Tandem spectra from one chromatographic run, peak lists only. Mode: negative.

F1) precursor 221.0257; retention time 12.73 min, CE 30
58.9931 3
64.9982 3
89.0034 27
92.9947 8
110.0541 3
113.0008 6
130.0167 6
131.0126 18
137.0005 5
145.0285 7
154.9915 23
157.0059 3
160.9855 4
174.0235 36
175.0191 100
176.0184 8
180.9899 4
185.8743 8
191.0141 7
192.9899 4
200.9970 3
203.0149 5

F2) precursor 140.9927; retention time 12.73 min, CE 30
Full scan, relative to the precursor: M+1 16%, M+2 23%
65.4589 13
69.8754 100
89.1453 13
132.5027 16

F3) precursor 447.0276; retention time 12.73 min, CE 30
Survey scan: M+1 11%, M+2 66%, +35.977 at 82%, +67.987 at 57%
64.9694 18
92.9955 21
105.1333 17
181.0338 22
234.9990 23
263.0312 26
283.0015 100
298.9967 25
303.0087 44
323.0136 31
386.9928 25

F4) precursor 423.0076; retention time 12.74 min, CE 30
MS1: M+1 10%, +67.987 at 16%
72.9544 5
248.9960 12
256.9832 7
264.2126 4
276.9884 5
278.9879 88
279.9902 5
298.9915 100
319.0002 24
342.9850 9
362.9911 5
423.0040 4

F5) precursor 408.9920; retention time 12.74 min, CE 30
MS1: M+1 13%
68.9943 7
82.9928 5
304.9833 100
324.9884 14
328.9871 13
348.9913 12
368.9808 9

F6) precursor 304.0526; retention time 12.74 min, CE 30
129.0199 7
130.0155 24
131.0123 9
172.0296 14
173.0271 88
174.0223 100
175.0193 20
178.9927 12
198.9984 9
211.1331 16
216.9877 27
220.9830 8
229.1447 43
243.0308 13
244.9829 43
260.0464 11
261.0410 20
264.9908 53
282.9808 21
284.9979 18
286.0416 50
287.0399 73

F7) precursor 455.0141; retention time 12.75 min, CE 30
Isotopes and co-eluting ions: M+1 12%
290.9863 100
291.9875 7
310.9914 91
330.9997 46
354.9854 12
374.9894 10
385.1150 6
389.2920 6
394.9999 8

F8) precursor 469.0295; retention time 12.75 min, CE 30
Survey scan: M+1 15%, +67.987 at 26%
62.9532 9
97.8859 10
120.8881 11
154.1639 10
264.9883 19
278.9842 17
283.0005 13
284.9973 75
305.0002 100
316.9818 21
325.0118 46
344.9759 37
408.9952 10

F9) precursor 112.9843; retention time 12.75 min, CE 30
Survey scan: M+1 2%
68.9943 100
70.9833 7
112.9848 5

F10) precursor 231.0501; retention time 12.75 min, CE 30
61.0910 2
68.9943 2
86.0085 7
87.0052 7
100.0248 4
102.0036 3
115.9194 3
146.0811 3
182.9879 3
184.2126 2
187.8732 3
190.9926 11
210.9993 17
231.0515 100

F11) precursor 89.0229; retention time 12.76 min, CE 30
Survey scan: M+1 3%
59.0125 6
59.5005 5
59.7818 5
65.9652 6
69.7776 33
89.0226 100

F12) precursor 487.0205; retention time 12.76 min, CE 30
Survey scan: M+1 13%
53.9566 8
67.0579 10
71.9657 18
164.7929 9
191.9843 9
302.9875 83
322.9899 100
342.9968 49
363.0042 17
401.7114 9
459.3441 10

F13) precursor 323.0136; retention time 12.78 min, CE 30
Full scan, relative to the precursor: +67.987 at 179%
72.9497 7
78.9574 7
178.9927 9
192.9899 15
198.9978 42
216.9872 38
219.0052 43
236.9934 8
242.9877 16
254.9865 27
262.9948 24
282.9792 100
283.9875 13
302.9845 43

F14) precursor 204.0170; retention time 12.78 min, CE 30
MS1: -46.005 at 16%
129.0198 3
130.0166 20
131.0123 20
157.0152 11
158.0108 100
159.0083 90
174.0240 3

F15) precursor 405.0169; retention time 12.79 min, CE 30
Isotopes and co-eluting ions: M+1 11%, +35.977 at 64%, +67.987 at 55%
60.9288 5
62.0450 5
141.8353 5
173.0961 6
238.9923 8
240.9884 28
254.9866 30
258.9995 6
260.9956 86
266.9880 7
278.9842 10
281.0020 100
284.9751 7
301.0075 17
304.9845 11
320.9749 8
324.9940 16
345.0002 8
364.9866 8

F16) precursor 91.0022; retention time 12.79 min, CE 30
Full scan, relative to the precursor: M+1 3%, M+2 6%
69.9593 100

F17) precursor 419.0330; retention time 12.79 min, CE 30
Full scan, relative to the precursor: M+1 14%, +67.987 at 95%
82.0627 14
228.9901 26
234.9990 24
248.9960 27
250.9943 25
255.0070 98
266.9880 42
275.0099 80
290.9821 16
294.9821 100
298.9967 13
314.9895 34
318.9771 24
338.9896 37
359.0096 13
378.9883 18
403.0281 12

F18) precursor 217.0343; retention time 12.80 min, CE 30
72.0782 1
85.0125 1
86.0085 7
87.0051 7
130.0153 1
131.0123 1
143.0348 1
144.0314 2
171.0299 2
172.0273 7
176.9949 1
197.0032 1
198.0274 1
199.0223 2
200.0192 4
217.0359 100

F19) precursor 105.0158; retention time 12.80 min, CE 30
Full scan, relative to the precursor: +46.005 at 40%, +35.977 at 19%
52.1325 97
54.9973 100
79.6372 76
87.2497 78

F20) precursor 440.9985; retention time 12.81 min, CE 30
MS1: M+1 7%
56.0752 6
85.8710 7
264.8288 6
266.9882 25
301.0273 6
316.9811 100
336.9912 25
340.9815 10

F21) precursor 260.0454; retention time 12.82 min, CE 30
128.0234 5
129.0198 62
130.0166 100
131.0123 28
216.0382 10
217.0358 28
218.0310 11
242.0343 8
243.0306 14
260.0459 7

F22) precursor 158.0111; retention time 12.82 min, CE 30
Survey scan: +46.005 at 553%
86.9921 4
92.9947 4
97.0281 3
102.9879 9
113.0589 4
114.9875 9
129.0199 10
130.0166 97
131.0122 100
158.0107 22

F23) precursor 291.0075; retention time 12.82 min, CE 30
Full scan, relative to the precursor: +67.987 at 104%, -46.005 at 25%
129.0199 16
130.0153 66
131.0124 83
144.0314 29
145.0282 74
154.9915 23
159.0065 9
174.9974 9
186.9969 100
204.9881 42
207.0044 34
217.0329 11
218.0311 24
230.9883 13
244.0257 14
245.0267 16
246.0632 14
247.0583 9
250.9943 29
261.0397 11
262.0346 12
270.9797 46

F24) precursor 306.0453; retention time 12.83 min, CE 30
70.8825 5
92.9947 5
130.0168 11
131.0123 21
173.0268 13
174.0242 93
175.0193 100
216.9906 12
218.0311 5
244.0260 14
244.9830 12
245.9863 5
246.9994 5
261.0437 7
262.0386 20
263.0352 8
264.9877 13
266.9868 38
284.9979 7
287.0396 24
288.0336 65
289.0323 26

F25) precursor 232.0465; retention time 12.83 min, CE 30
72.1043 2
86.0093 3
87.0051 5
93.0330 2
99.9243 2
101.0209 3
102.0038 5
102.9997 2
115.9194 2
116.9946 2
166.9917 2
173.0011 1
182.9855 1
187.0431 2
187.8708 1
190.9915 1
193.0077 1
200.0194 3
204.9881 2
210.9993 3
212.9960 2
232.0474 100

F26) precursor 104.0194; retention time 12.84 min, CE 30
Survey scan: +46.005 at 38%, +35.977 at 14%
55.3081 63
58.8246 63
59.7836 58
72.1316 100
83.7989 57
84.7551 59
102.2994 57

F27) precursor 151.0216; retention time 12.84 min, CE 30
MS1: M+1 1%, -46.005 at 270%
72.0120 6
74.9532 5
92.9275 7
104.0196 16
105.0159 100
106.9888 9
130.0153 11
131.0123 56

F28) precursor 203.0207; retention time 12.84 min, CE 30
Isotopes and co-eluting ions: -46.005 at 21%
129.0199 8
130.0166 19
157.0153 34
158.0108 100
174.0244 3

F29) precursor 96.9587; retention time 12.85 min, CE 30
78.9574 68
79.9557 5
96.9584 100

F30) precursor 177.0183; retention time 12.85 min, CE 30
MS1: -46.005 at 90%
78.9574 26
92.9946 98
113.0009 100
115.0190 14
130.0153 13
131.0137 41
132.0121 60
137.0005 10
147.0066 10
177.0172 43

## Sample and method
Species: Homo sapiens
Mass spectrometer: Agilent 6545 QTOF
Sample: genotype: control (empty vector); material: breast cancer cells; extract: 80% methanol; strain: MDA-MB-231; chromatography: Reversed phase; Agilent InfityLab Poroshell 120 SB-C18 (100 x 2.1mm, 2.7um)
Title: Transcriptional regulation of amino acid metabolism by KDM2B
